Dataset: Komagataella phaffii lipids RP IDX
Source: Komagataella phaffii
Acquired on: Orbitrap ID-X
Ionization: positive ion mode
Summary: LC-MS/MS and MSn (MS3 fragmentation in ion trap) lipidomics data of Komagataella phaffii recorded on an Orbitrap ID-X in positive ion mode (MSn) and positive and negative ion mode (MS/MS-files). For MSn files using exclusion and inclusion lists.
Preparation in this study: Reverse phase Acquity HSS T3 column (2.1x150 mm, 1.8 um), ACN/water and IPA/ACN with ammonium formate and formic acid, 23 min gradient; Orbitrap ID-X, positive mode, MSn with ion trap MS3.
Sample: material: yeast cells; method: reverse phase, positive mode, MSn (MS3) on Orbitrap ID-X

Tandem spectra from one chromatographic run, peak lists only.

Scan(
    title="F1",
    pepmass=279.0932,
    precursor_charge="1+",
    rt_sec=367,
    mass_to_charge=[261.3071, 251.0281, 235.1140, 223.0810, 219.2070, 218.8670, 195.0390, 167.1330, 164.9340, 154.9040, 148.9970, 131.0191, 80.9050, 59.0010],
    intensity=[16, 73, 5, 100, 31, 7, 26, 22, 10, 10, 70, 6, 14, 5]
)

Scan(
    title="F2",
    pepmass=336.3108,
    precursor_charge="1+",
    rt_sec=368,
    mass_to_charge=[319.2110, 301.3110, 294.9860, 276.2281, 226.7370, 198.2390, 177.0680, 171.0840, 151.0560, 133.0290, 99.9500, 95.0650, 89.0520, 70.9721],
    intensity=[6, 17, 8, 9, 8, 7, 5, 15, 100, 5, 5, 6, 44, 6]
)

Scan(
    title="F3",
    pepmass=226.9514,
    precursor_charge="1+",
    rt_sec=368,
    mass_to_charge=[210.1911, 209.2200, 191.1180, 184.0921, 172.9240, 167.1810, 163.1000, 158.8781, 150.9920, 144.0590, 126.0040, 107.0060, 90.8771, 84.9770],
    intensity=[3, 4, 4, 4, 5, 2, 6, 10, 3, 5, 12, 2, 100, 29]
)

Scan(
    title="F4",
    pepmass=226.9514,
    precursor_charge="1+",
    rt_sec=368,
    mass_to_charge=[209.1920, 191.1170, 158.9061, 91.0080],
    intensity=[13, 2, 100, 12]
)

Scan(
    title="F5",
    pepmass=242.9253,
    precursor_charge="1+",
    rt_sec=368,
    mass_to_charge=[226.1570, 215.0881, 198.9100, 183.1460, 180.0951, 178.0130, 174.9250, 159.9221, 131.9190, 123.1100, 114.0890, 106.8861, 102.0100, 57.0050],
    intensity=[29, 71, 21, 25, 25, 58, 23, 60, 32, 40, 26, 100, 43, 21]
)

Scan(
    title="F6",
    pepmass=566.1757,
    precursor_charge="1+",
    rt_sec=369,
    mass_to_charge=[549.4371, 522.4710, 504.0570, 503.3250, 502.9771, 415.1701, 387.3020, 299.0190, 281.0090, 222.9400, 194.0770, 149.0181, 106.0090, 105.0700],
    intensity=[22, 21, 20, 22, 50, 16, 22, 51, 100, 28, 17, 17, 18, 36]
)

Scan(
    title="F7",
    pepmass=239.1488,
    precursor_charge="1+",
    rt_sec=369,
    mass_to_charge=[221.0551, 209.0191, 203.0830, 177.1481, 163.1330, 140.1360, 132.9900, 113.0020, 110.8870, 108.8640, 89.1020, 70.9980, 68.9830],
    intensity=[18, 9, 6, 8, 9, 9, 62, 5, 7, 4, 100, 10, 6]
)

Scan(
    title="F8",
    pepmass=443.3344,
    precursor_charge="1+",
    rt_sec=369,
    mass_to_charge=[427.3771, 315.2090, 309.0341, 269.2130, 205.1370, 189.8650, 183.8610, 164.9540, 159.8480, 133.0290, 131.0610, 111.0680, 101.0130, 89.0830],
    intensity=[58, 100, 7, 9, 11, 9, 8, 20, 8, 8, 8, 13, 15, 16]
)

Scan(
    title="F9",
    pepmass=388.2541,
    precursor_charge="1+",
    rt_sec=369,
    mass_to_charge=[371.1871, 326.7880, 292.1400, 232.1430, 221.1480, 177.0611, 151.0660, 147.0690, 133.0680, 129.0871, 111.1350, 101.0390, 89.0990, 71.0740],
    intensity=[73, 10, 9, 11, 15, 42, 10, 100, 37, 85, 41, 9, 41, 24]
)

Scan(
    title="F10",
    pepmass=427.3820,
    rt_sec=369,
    mass_to_charge=[233.2500, 177.1200, 171.0820, 165.2121, 149.1011, 147.1270, 133.1390, 121.1050, 119.0460, 111.1260, 100.8850, 88.9491, 85.1200, 83.0640],
    intensity=[46, 10, 10, 11, 7, 18, 30, 100, 7, 14, 8, 83, 13, 8]
)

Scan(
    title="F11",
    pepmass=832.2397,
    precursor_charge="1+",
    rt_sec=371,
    mass_to_charge=[815.7180, 808.3920, 786.6770, 695.6641, 687.6330, 686.7261, 674.5150, 577.1640, 503.0781, 429.0280, 365.0760, 355.0310, 280.9600, 267.1051],
    intensity=[10, 9, 23, 14, 26, 21, 11, 8, 18, 17, 8, 100, 22, 22]
)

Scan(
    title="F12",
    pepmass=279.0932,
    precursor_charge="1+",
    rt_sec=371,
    mass_to_charge=[251.0280, 233.1030, 223.0360, 219.0900, 204.9000, 201.0630, 194.9761, 172.0080, 171.0440, 164.8481, 148.9930, 144.9970, 121.0070, 57.0610],
    intensity=[100, 20, 64, 37, 11, 32, 21, 12, 10, 26, 78, 7, 7, 25]
)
